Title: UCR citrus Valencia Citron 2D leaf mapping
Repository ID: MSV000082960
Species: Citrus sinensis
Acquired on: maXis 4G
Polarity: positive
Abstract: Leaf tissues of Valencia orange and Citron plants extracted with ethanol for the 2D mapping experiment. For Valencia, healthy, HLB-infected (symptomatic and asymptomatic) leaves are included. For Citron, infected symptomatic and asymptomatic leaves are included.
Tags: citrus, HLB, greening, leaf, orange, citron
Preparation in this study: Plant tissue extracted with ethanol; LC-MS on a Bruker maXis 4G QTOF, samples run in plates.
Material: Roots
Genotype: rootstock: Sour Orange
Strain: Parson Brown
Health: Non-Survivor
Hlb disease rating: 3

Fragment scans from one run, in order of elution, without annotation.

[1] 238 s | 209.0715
97.9927 (80), 113.9614 (37), 116.0037 (46), 131.0479 (23), 139.0058 (26), 139.0532 (22), 144.0273 (26), 155.0865 (40), 157.0292 (33), 159.0450 (67), 162.0072 (47), 172.0849 (30), 173.0555 (56), 175.0402 (26), 181.0614 (30), 184.9758 (25), 186.0535 (23), 188.9136 (29), 189.0520 (47), 201.0552 (50), 207.0343 (30), 209.0701 (100)

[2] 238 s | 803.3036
175.0391 (2), 243.1021 (32), 244.1073 (5), 281.0779 (7), 283.0430 (2), 283.0952 (100), 284.0982 (15), 301.1056 (30), 302.1107 (6), 317.0712 (3), 324.1233 (4), 335.0825 (6), 337.0591 (3), 539.6880 (2), 540.1939 (23), 540.6970 (16), 541.1925 (8), 542.1897 (2), 543.1992 (35), 544.2012 (10), 577.1771 (9), 578.1785 (3)

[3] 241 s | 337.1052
95.0485 (5), 117.0611 (6), 174.0998 (4), 189.1161 (4), 191.0361 (4), 207.0271 (4), 217.1559 (4), 219.0654 (5), 237.1010 (6), 248.0729 (5), 251.0936 (4), 255.0822 (4), 282.0972 (21), 285.0934 (4), 291.1210 (7), 296.1003 (5), 299.8912 (5), 305.1145 (4), 313.0873 (4), 317.9362 (5), 318.0642 (4), 337.1080 (100)

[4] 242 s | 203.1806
82.0139 (51), 95.0884 (60), 119.0852 (82), 121.0991 (64), 123.1161 (55), 128.9524 (45), 130.0490 (47), 147.1222 (75), 158.0063 (47), 160.0197 (51), 160.0602 (80), 160.1288 (47), 161.0567 (42), 165.0208 (69), 167.0890 (51), 168.0479 (76), 172.0276 (42), 175.0580 (36), 176.0449 (60), 191.0834 (53), 192.0424 (100), 200.0649 (87)

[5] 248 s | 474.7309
123.0482 (3), 229.0854 (4), 243.1049 (2), 255.1144 (2), 296.1123 (2), 305.1151 (2), 340.1310 (2), 354.6530 (3), 361.6635 (3), 428.2134 (2), 431.2174 (2), 437.2184 (2), 443.7263 (2), 451.7340 (4), 452.2324 (2), 459.7271 (5), 460.7287 (3), 461.2434 (5), 465.7289 (10), 466.2295 (6), 472.2010 (3), 474.7308 (100)

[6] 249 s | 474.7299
272.1348 (2), 295.1550 (2), 305.1165 (2), 321.6689 (2), 323.0892 (2), 348.1517 (2), 354.6592 (6), 373.1712 (2), 411.2016 (2), 425.2038 (2), 452.2270 (2), 453.7454 (2), 459.7216 (3), 460.2218 (5), 460.7217 (3), 461.2374 (4), 461.7327 (2), 465.7245 (12), 466.2316 (4), 467.1999 (3), 472.2311 (2), 474.7295 (100)

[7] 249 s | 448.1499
170.9977 (10), 173.1318 (7), 177.0109 (11), 189.0087 (10), 197.1021 (8), 201.0075 (8), 203.0717 (7), 219.0197 (14), 235.0605 (7), 237.0272 (10), 261.0309 (14), 279.0392 (29), 315.1131 (7), 324.1287 (25), 333.1275 (17), 387.1371 (9), 396.1453 (100), 397.1452 (13), 416.6552 (8), 426.1524 (83), 426.6609 (37), 427.1591 (8)

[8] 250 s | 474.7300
287.1347 (2), 330.6670 (1), 332.6552 (1), 353.1232 (1), 354.6577 (2), 367.6790 (1), 395.1874 (2), 411.1953 (2), 445.7288 (2), 446.2246 (2), 451.7290 (3), 459.7071 (3), 460.2202 (2), 460.7318 (5), 465.7259 (11), 466.2320 (9), 466.7222 (2), 467.7448 (2), 468.2296 (1), 472.2097 (4), 473.2087 (2), 474.7308 (100)

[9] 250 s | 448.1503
95.0481 (7), 145.0454 (7), 158.9833 (8), 159.0094 (8), 189.0083 (8), 201.0081 (14), 219.0185 (16), 234.0917 (8), 237.1256 (8), 243.1013 (11), 258.0912 (8), 279.0404 (11), 279.0847 (8), 348.1265 (13), 351.1945 (9), 387.1347 (10), 396.1480 (100), 405.1576 (12), 417.1593 (8), 417.6539 (9), 426.1568 (22), 426.6548 (20)

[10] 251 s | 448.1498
85.0280 (18), 127.0377 (16), 159.0007 (48), 189.0164 (17), 219.0157 (26), 237.0245 (24), 239.7560 (15), 245.1188 (14), 273.0597 (21), 279.0429 (14), 288.0836 (26), 289.0851 (18), 298.1663 (16), 305.1954 (15), 315.1318 (19), 321.0230 (18), 324.1251 (22), 396.1480 (100), 404.7958 (14), 405.1476 (20), 426.1552 (38), 426.6572 (39)

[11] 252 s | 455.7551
86.0963 (100), 87.0947 (12), 136.0686 (9), 170.1413 (9), 186.1244 (8), 224.1042 (10), 229.0866 (12), 233.1320 (8), 252.1370 (17), 269.1636 (11), 309.1141 (8), 311.1766 (9), 321.1575 (14), 327.1771 (8), 339.1686 (12), 341.2034 (8), 353.1243 (8), 374.2166 (9), 390.7106 (13), 398.1681 (9), 406.2219 (15), 411.2441 (10)

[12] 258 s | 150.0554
99.0019 (5), 104.0481 (8), 105.9615 (8), 107.0514 (10), 108.9890 (5), 109.1015 (10), 132.0078 (11), 132.0433 (6), 132.9983 (8), 133.0484 (10), 133.1015 (8), 134.0586 (8), 134.9380 (8), 150.0579 (100)

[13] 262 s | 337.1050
130.0889 (6), 157.1007 (10), 180.0639 (7), 183.0852 (10), 185.1957 (7), 214.0835 (6), 215.0979 (7), 219.0336 (6), 263.1028 (8), 282.0958 (64), 285.1108 (7), 287.2971 (6), 294.1055 (28), 296.0941 (9), 305.1192 (14), 312.9321 (10), 315.1607 (6), 317.0671 (7), 319.0335 (6), 325.0608 (7), 329.0495 (7), 337.1052 (100)

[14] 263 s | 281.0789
81.0693 (25), 107.0842 (19), 115.0726 (6), 121.0980 (8), 133.0985 (6), 137.0591 (7), 144.0970 (11), 147.1241 (6), 163.1474 (100), 164.1543 (13), 165.0926 (9), 169.0356 (7), 190.0615 (7), 203.1805 (100), 204.1816 (7), 219.1496 (7), 229.0787 (6), 229.1054 (6), 262.2167 (11), 269.1335 (7), 279.1592 (13), 281.0808 (52)

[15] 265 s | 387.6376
169.1023 (12), 175.0751 (19), 177.0044 (16), 195.0190 (16), 207.0727 (16), 267.1405 (15), 285.1059 (14), 293.0070 (14), 294.1086 (17), 297.1196 (15), 310.1182 (17), 315.1151 (37), 324.1278 (74), 325.0954 (18), 330.1244 (11), 338.1870 (14), 345.1268 (73), 346.1393 (15), 354.1349 (100), 355.1378 (19), 363.1427 (30), 367.1184 (13)

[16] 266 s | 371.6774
105.0325 (3), 207.0635 (3), 217.0958 (2), 229.0821 (2), 239.0853 (2), 285.1379 (2), 292.1299 (2), 299.1392 (2), 326.6613 (3), 327.1582 (3), 327.6524 (5), 328.1544 (3), 335.6668 (3), 340.6635 (12), 341.1608 (3), 349.6688 (14), 350.1637 (8), 350.6689 (2), 362.6780 (7), 363.1743 (4), 363.6776 (2), 371.6768 (100)

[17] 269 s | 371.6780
121.1068 (10), 136.0116 (10), 139.0062 (10), 188.0828 (9), 212.9177 (10), 213.0580 (10), 231.1334 (10), 240.1077 (10), 271.0968 (15), 275.0863 (12), 280.1431 (10), 282.0957 (11), 300.9822 (12), 301.1031 (10), 314.1587 (10), 327.1366 (15), 328.1234 (11), 340.6796 (19), 341.6786 (16), 349.0410 (14), 363.0870 (11), 371.6777 (100)

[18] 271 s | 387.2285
87.1016 (6), 105.0346 (25), 106.0388 (8), 121.1023 (6), 189.0512 (6), 189.0863 (7), 202.1192 (8), 210.1397 (7), 230.0949 (6), 246.0637 (6), 250.0925 (7), 269.1069 (6), 306.1166 (6), 319.6831 (6), 324.1588 (100), 325.1758 (14), 327.2049 (6), 330.6695 (6), 349.1339 (10), 354.1089 (6), 385.0471 (7), 385.1241 (7)

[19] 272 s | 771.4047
134.0556 (14), 159.0943 (21), 201.1258 (18), 209.0199 (17), 213.0895 (17), 214.0924 (15), 243.1019 (17), 245.0779 (17), 256.1478 (17), 329.1382 (15), 356.1732 (15), 373.1801 (15), 426.2468 (21), 431.1115 (19), 454.2275 (15), 474.1076 (15), 527.7020 (14), 654.3203 (22), 672.3347 (15), 703.3977 (15), 753.4127 (17), 771.4026 (100)

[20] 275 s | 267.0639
132.0504 (2), 147.0674 (2), 157.0776 (3), 159.0809 (1), 164.0751 (2), 167.1115 (1), 171.1133 (2), 189.0780 (3), 191.0732 (2), 198.9622 (2), 201.0397 (3), 210.0977 (1), 216.9640 (3), 226.0575 (2), 226.9804 (3), 234.1170 (2), 235.1183 (2), 242.8838 (3), 265.1415 (2), 265.1643 (3), 267.0657 (100)

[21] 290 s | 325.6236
131.9819 (34), 176.0526 (38), 185.0964 (30), 187.1109 (29), 207.0823 (28), 211.0774 (29), 212.0183 (30), 213.0687 (28), 225.0562 (36), 239.0697 (56), 245.0836 (31), 259.0976 (34), 264.0726 (29), 271.0960 (35), 273.0983 (33), 278.0995 (30), 282.0931 (100), 285.0989 (32), 285.1189 (31), 293.0854 (70), 297.1203 (60), 302.0854 (61)

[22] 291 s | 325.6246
95.0114 (49), 105.0133 (32), 161.0964 (30), 178.9924 (43), 181.1024 (44), 185.0609 (35), 194.1068 (32), 195.0792 (43), 239.0759 (100), 241.0584 (44), 250.1233 (31), 255.1006 (30), 259.0954 (42), 271.0952 (44), 273.7702 (31), 279.2258 (46), 282.0677 (50), 282.0990 (53), 285.1175 (33), 297.1132 (45), 302.0914 (49), 313.0927 (65)

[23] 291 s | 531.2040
161.0599 (89), 163.0729 (16), 199.0686 (14), 409.2046 (16), 427.2081 (18), 468.6874 (14), 471.1989 (29), 477.1894 (62), 477.6907 (41), 483.1666 (32), 486.1955 (54), 486.6967 (35), 488.6924 (19), 490.1774 (63), 490.6822 (35), 493.1823 (99), 494.1828 (21), 499.1839 (75), 499.6812 (51), 501.1824 (100), 502.1843 (38), 511.1948 (20)

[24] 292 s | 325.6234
116.0100 (25), 175.0417 (40), 183.0806 (28), 193.0811 (30), 212.0949 (27), 213.0614 (24), 214.0684 (27), 239.0722 (100), 241.0513 (32), 248.0816 (27), 255.0716 (35), 263.9223 (25), 264.2360 (36), 271.0970 (44), 272.0670 (46), 282.0978 (77), 285.1214 (38), 293.0266 (25), 299.7998 (27), 302.0874 (52), 312.1019 (25), 315.1125 (25)

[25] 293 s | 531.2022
146.9980 (13), 161.0603 (17), 189.0539 (22), 205.0541 (19), 212.1190 (12), 259.0963 (22), 281.0769 (20), 327.1776 (14), 463.6795 (12), 471.2086 (16), 472.2325 (13), 477.1901 (33), 478.2000 (13), 486.2032 (17), 486.7017 (14), 490.1853 (19), 493.1848 (100), 494.1903 (27), 499.1797 (20), 501.1747 (31), 507.4985 (17), 511.2114 (27)

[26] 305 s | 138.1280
81.0334 (7), 93.0711 (5), 96.8933 (12), 99.0780 (7), 121.1023 (6), 136.1118 (9), 138.1293 (100)

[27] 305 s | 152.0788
81.0227 (25), 120.0751 (22), 126.0499 (38), 128.0156 (22), 129.0620 (29), 130.0152 (16), 132.0396 (25), 138.0214 (50), 139.0189 (16), 142.0623 (21), 146.0231 (12), 150.0753 (38), 152.0785 (100)

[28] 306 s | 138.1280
82.0659 (15), 93.0662 (9), 96.0760 (11), 121.1012 (13), 135.9837 (7), 138.1296 (100)

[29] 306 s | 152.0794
108.0389 (63), 109.0984 (59), 117.0461 (52), 128.0157 (30), 129.0673 (55), 133.0548 (48), 138.0234 (34), 138.0656 (66), 141.0684 (100), 142.0484 (46), 146.0287 (27), 150.0835 (45), 152.0782 (41)

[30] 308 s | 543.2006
107.0725 (6), 137.0644 (5), 213.7896 (5), 229.0883 (6), 234.1308 (6), 279.0565 (8), 280.0648 (6), 281.0802 (9), 283.0965 (100), 284.0982 (25), 299.1038 (6), 337.1752 (6), 340.9650 (5), 343.1718 (5), 398.7811 (5), 498.4946 (29), 498.9882 (7), 507.4932 (12), 510.0068 (7), 519.0349 (6), 540.1693 (11), 541.1660 (11)

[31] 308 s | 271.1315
132.9857 (34), 169.0674 (42), 187.0357 (30), 189.0399 (25), 194.0655 (54), 200.0699 (29), 200.9514 (39), 202.0621 (48), 203.0629 (66), 208.9591 (37), 209.0778 (28), 216.0327 (25), 217.1909 (24), 221.0852 (52), 229.0487 (34), 229.0757 (100), 241.0942 (41), 247.1835 (25), 248.9470 (31), 256.0568 (28), 257.0718 (64), 258.1144 (51)

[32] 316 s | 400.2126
113.0584 (4), 160.0823 (5), 175.0377 (5), 189.0359 (5), 189.0577 (13), 201.0503 (7), 201.1642 (6), 227.0772 (7), 243.1025 (87), 244.1073 (9), 245.1043 (5), 248.0571 (4), 255.0994 (29), 257.1074 (8), 299.1250 (5), 315.0005 (5), 328.0196 (5), 336.9181 (4), 355.1549 (29), 356.1691 (4), 373.1955 (5), 400.2119 (100)

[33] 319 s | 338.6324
95.0151 (17), 95.0497 (14), 98.9767 (51), 116.9859 (59), 134.9971 (35), 140.0017 (34), 158.0116 (60), 176.0270 (29), 176.0671 (13), 201.0618 (12), 212.1183 (13), 216.1162 (25), 221.1075 (12), 234.0903 (62), 243.0983 (56), 252.1015 (27), 255.0926 (14), 261.1318 (13), 264.0976 (27), 273.1093 (15), 282.1061 (16), 337.1041 (100)

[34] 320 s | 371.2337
77.0427 (7), 105.0332 (65), 121.0653 (12), 122.0695 (7), 187.1122 (41), 190.0557 (4), 205.1250 (20), 206.1234 (10), 212.0728 (4), 268.1358 (5), 269.1354 (4), 280.0547 (6), 284.0884 (4), 308.1649 (100), 309.1650 (14), 312.0847 (8), 326.1146 (6), 326.1763 (57), 327.1479 (6), 327.1785 (14), 354.0937 (8), 355.1438 (4)

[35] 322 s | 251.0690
251.0178 (1), 251.0692 (100)

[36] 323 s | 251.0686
251.0688 (100)

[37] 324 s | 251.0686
167.8969 (1), 251.0692 (100)

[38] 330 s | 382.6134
161.0383 (2), 170.0433 (3), 175.0403 (8), 187.0373 (2), 211.0772 (4), 213.0535 (3), 229.0870 (9), 230.0878 (3), 248.0610 (5), 257.0652 (22), 258.0656 (2), 266.0714 (59), 267.0729 (3), 275.0740 (21), 281.0773 (2), 285.0447 (5), 303.0546 (19), 304.0603 (3), 362.1024 (8), 371.1056 (100), 372.1057 (6), 380.1105 (26)

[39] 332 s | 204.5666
95.0850 (16), 107.0825 (13), 108.9601 (13), 109.0688 (14), 114.9708 (13), 119.0832 (14), 120.0865 (16), 122.9839 (16), 140.0023 (18), 145.0985 (27), 160.0125 (30), 160.0519 (14), 161.0328 (25), 161.0871 (14), 170.0415 (67), 172.0250 (33), 173.0425 (20), 181.0327 (20), 182.1192 (21), 185.0607 (13), 192.0369 (100), 193.0585 (63)

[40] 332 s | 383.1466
175.0417 (7), 185.0573 (3), 196.0516 (3), 229.0870 (20), 248.0603 (5), 257.0665 (29), 257.2843 (3), 266.0718 (50), 275.0759 (15), 276.0789 (5), 281.0521 (4), 281.0908 (4), 285.0487 (6), 286.0401 (3), 303.0518 (10), 304.0587 (5), 362.1070 (7), 363.1023 (4), 371.1039 (53), 372.1069 (8), 380.1115 (21), 383.1472 (100)

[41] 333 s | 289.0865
159.0413 (4), 161.0386 (6), 175.0385 (6), 187.0441 (5), 211.0735 (8), 213.0520 (8), 229.0855 (23), 230.0903 (5), 248.0617 (5), 249.0454 (3), 251.0661 (14), 257.0654 (19), 266.0708 (80), 267.0754 (5), 268.0674 (4), 269.0822 (4), 275.0759 (100), 276.0729 (4), 278.0759 (7), 285.0470 (3), 287.0853 (4), 289.0895 (4)

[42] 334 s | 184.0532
129.0713 (8), 131.9749 (8), 133.9758 (5), 139.0503 (7), 142.0308 (5), 142.0457 (6), 143.0228 (12), 146.0029 (8), 146.0315 (5), 152.0266 (9), 153.0715 (15), 155.0838 (10), 160.9322 (5), 161.0369 (59), 162.0373 (5), 169.0640 (6), 170.0418 (100), 176.0346 (9), 177.9719 (7), 179.0460 (53), 180.0569 (13), 182.0532 (19)

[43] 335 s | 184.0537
140.0317 (4), 142.0452 (4), 143.9980 (4), 144.0556 (4), 147.0368 (5), 150.0318 (5), 152.0290 (16), 155.0909 (4), 159.9701 (12), 160.0403 (5), 161.0351 (47), 167.9159 (4), 169.0245 (5), 169.0659 (5), 170.0415 (100), 171.0451 (8), 177.9337 (6), 178.0458 (6), 179.0241 (5), 179.0491 (28), 180.0438 (6), 182.0491 (18)

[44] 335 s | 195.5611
114.0731 (3), 119.8518 (4), 124.0367 (5), 128.0600 (4), 133.0412 (8), 135.0427 (6), 143.0266 (5), 150.0266 (3), 152.0314 (18), 153.0680 (3), 155.0881 (3), 161.0367 (73), 164.8971 (3), 170.0424 (100), 174.9712 (4), 179.0476 (30), 182.0530 (21), 184.0553 (8), 184.2225 (4), 191.0576 (9), 193.0591 (37), 193.1532 (3)

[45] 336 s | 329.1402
144.0928 (5), 194.0387 (5), 213.0537 (8), 215.0344 (25), 215.0740 (7), 215.1052 (5), 217.0473 (5), 229.0903 (6), 239.0669 (16), 245.0888 (5), 253.0844 (5), 255.0652 (6), 256.1118 (5), 257.0825 (77), 271.0991 (22), 272.1049 (6), 289.1722 (6), 296.2658 (5), 297.1095 (12), 311.1221 (10), 327.1600 (47), 329.1414 (100)

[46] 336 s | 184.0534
97.9689 (8), 107.0294 (4), 113.9645 (3), 125.0608 (4), 127.0446 (3), 133.0436 (4), 141.9586 (3), 146.0319 (4), 155.0851 (7), 159.9671 (5), 160.0290 (3), 161.0394 (17), 161.0821 (3), 162.0421 (3), 164.0451 (3), 170.0430 (100), 173.0468 (4), 179.0465 (31), 179.9578 (3), 180.0513 (4), 181.1232 (5), 182.0535 (16)

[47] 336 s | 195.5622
115.0285 (5), 128.0614 (7), 133.0365 (8), 142.0511 (9), 143.0254 (8), 151.0784 (9), 152.0340 (13), 155.0858 (18), 158.9385 (7), 161.0382 (86), 161.1857 (10), 168.0571 (12), 170.0431 (100), 170.2196 (5), 173.0486 (7), 174.9668 (17), 175.0429 (6), 179.0459 (50), 182.0497 (23), 184.0528 (15), 191.0534 (9), 193.0564 (64)

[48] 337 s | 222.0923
90.9783 (25), 91.0551 (57), 119.0304 (21), 119.0499 (69), 119.0868 (13), 120.0533 (11), 152.0198 (9), 152.0755 (11), 153.0708 (12), 162.1314 (12), 170.9638 (9), 176.9729 (11), 179.0084 (9), 190.0297 (9), 192.0680 (12), 193.0640 (12), 195.0568 (9), 198.1197 (11), 199.9991 (15), 201.1303 (11), 209.1607 (10), 222.0917 (100)

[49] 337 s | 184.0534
113.9640 (5), 123.0129 (5), 127.0317 (7), 131.9734 (9), 141.9630 (8), 159.9685 (19), 161.0381 (78), 161.0965 (5), 161.1597 (6), 161.9750 (8), 163.0307 (4), 166.0723 (7), 169.0692 (5), 170.0417 (100), 171.0551 (10), 173.0426 (6), 174.9825 (6), 177.9766 (5), 179.0491 (25), 180.0507 (7), 181.0140 (6), 182.0494 (32)

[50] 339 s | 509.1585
165.8192 (4), 203.1139 (4), 214.0491 (4), 250.1895 (4), 251.0694 (41), 252.0755 (5), 262.1907 (5), 267.0637 (20), 269.0769 (14), 275.0698 (6), 281.0797 (100), 282.0823 (11), 283.0870 (7), 292.1052 (4), 299.0919 (52), 303.0523 (5), 321.0778 (7), 322.1097 (5), 371.1080 (4), 372.1200 (5), 497.3604 (5), 509.1586 (26)

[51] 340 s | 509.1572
160.0572 (4), 189.1044 (4), 227.8494 (4), 229.0891 (6), 251.0691 (38), 252.0707 (5), 257.0768 (5), 265.0950 (4), 267.0624 (7), 269.0765 (6), 270.0777 (4), 281.0797 (100), 282.0844 (9), 290.0813 (4), 298.9004 (4), 299.0893 (28), 300.0989 (14), 362.0920 (5), 371.1119 (11), 441.7434 (4), 507.2012 (6), 509.1564 (13)

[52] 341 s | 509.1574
145.1020 (7), 146.9907 (4), 196.9633 (4), 201.1664 (3), 229.0874 (7), 251.0682 (42), 252.0710 (7), 265.0796 (4), 267.0686 (5), 267.1048 (4), 269.0752 (11), 270.0800 (3), 281.0800 (100), 282.0803 (16), 299.0392 (4), 299.0934 (29), 309.1201 (3), 321.0659 (4), 323.1209 (5), 377.1042 (6), 476.1511 (7), 486.6569 (4)

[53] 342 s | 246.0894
135.1224 (14), 174.0235 (12), 175.9116 (14), 180.0366 (12), 184.0063 (12), 187.0387 (15), 189.0517 (47), 190.0572 (22), 191.0494 (14), 195.0532 (11), 197.0262 (13), 201.0474 (11), 202.0595 (14), 211.0709 (26), 213.0555 (13), 215.0213 (16), 217.1098 (12), 218.0749 (12), 223.0674 (13), 228.2012 (15), 229.0818 (49), 246.0906 (100)

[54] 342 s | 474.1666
159.0458 (4), 187.0425 (3), 202.0567 (2), 229.0857 (27), 230.0901 (3), 243.0954 (5), 246.0896 (100), 247.0925 (12), 251.0699 (34), 252.0673 (2), 253.0802 (3), 257.0646 (2), 266.0683 (4), 269.0792 (8), 270.0778 (3), 285.0440 (3), 288.1175 (2), 298.0762 (2), 303.0575 (2), 360.1095 (7), 371.1028 (13), 380.1027 (6)

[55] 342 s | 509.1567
217.1263 (3), 227.0379 (3), 230.0915 (4), 241.0474 (3), 251.0680 (35), 252.0712 (7), 260.0210 (3), 265.0780 (5), 266.0630 (6), 267.0342 (3), 269.0798 (4), 281.0803 (100), 291.0701 (3), 299.0883 (19), 300.0903 (8), 322.0908 (3), 374.8525 (4), 453.2027 (3), 458.6517 (3), 476.1233 (3), 506.2289 (4), 509.1589 (10)

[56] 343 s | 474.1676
155.8730 (8), 175.0363 (15), 229.0867 (100), 230.0885 (38), 246.0883 (88), 247.0906 (11), 251.0682 (46), 252.0726 (15), 255.0825 (10), 257.0656 (16), 266.0706 (19), 269.0870 (27), 275.0756 (9), 285.0505 (14), 303.0572 (21), 360.1084 (10), 362.1041 (15), 371.1077 (36), 380.1165 (10), 427.1933 (9), 455.1952 (11), 456.2078 (11)

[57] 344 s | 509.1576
175.0408 (1), 187.0435 (1), 205.0500 (2), 229.0900 (2), 237.0281 (1), 251.0691 (39), 251.1510 (1), 252.0726 (5), 255.0857 (1), 259.0972 (2), 269.0793 (7), 270.0831 (4), 281.0794 (100), 282.0830 (13), 292.0964 (2), 299.0893 (36), 300.0904 (4), 303.0563 (2), 322.1024 (1), 396.1242 (2), 401.3508 (1), 509.1563 (3)

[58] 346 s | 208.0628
84.9598 (4), 92.0622 (3), 95.9046 (5), 114.9686 (7), 115.0560 (3), 120.9284 (4), 128.9476 (4), 130.0032 (4), 151.1113 (4), 155.0152 (4), 176.0016 (5), 176.0445 (20), 177.0983 (4), 181.0651 (7), 182.0735 (4), 185.0479 (100), 194.0523 (55), 197.0544 (11), 199.0638 (13), 200.0492 (9), 205.9920 (4), 208.0623 (34)

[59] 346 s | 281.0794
259.0927 (1), 281.0793 (100)

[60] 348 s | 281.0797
281.0795 (100)

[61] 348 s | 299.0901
159.0730 (23), 167.0848 (46), 198.0690 (24), 205.0493 (27), 227.0681 (27), 228.0586 (26), 229.0526 (33), 231.0653 (27), 238.0199 (23), 238.0444 (27), 241.0847 (32), 245.0711 (28), 251.0410 (23), 268.0703 (23), 274.0804 (27), 281.0785 (86), 288.0905 (40), 289.0910 (32), 290.0690 (100), 291.0624 (26), 296.0399 (25), 296.0826 (69)

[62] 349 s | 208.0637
84.9611 (5), 124.0196 (5), 126.0126 (4), 131.0868 (4), 138.9669 (5), 147.0179 (5), 148.0769 (5), 149.0244 (5), 158.0335 (6), 176.0457 (10), 176.1847 (5), 179.0292 (4), 184.9693 (4), 185.0465 (100), 194.0539 (49), 195.2085 (5), 197.0533 (9), 198.0683 (6), 199.0642 (8), 200.0491 (6), 203.1760 (7), 208.0626 (49)

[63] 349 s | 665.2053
196.1129 (7), 243.0678 (10), 259.0970 (15), 290.0624 (9), 305.0878 (38), 305.2103 (13), 333.0704 (8), 351.0779 (9), 403.1167 (7), 407.1252 (6), 407.2814 (16), 410.1211 (8), 416.1239 (100), 417.1264 (10), 425.1292 (29), 435.1262 (6), 436.1404 (9), 536.1633 (95), 536.6613 (55), 537.1631 (29), 537.6649 (11), 556.6819 (6)
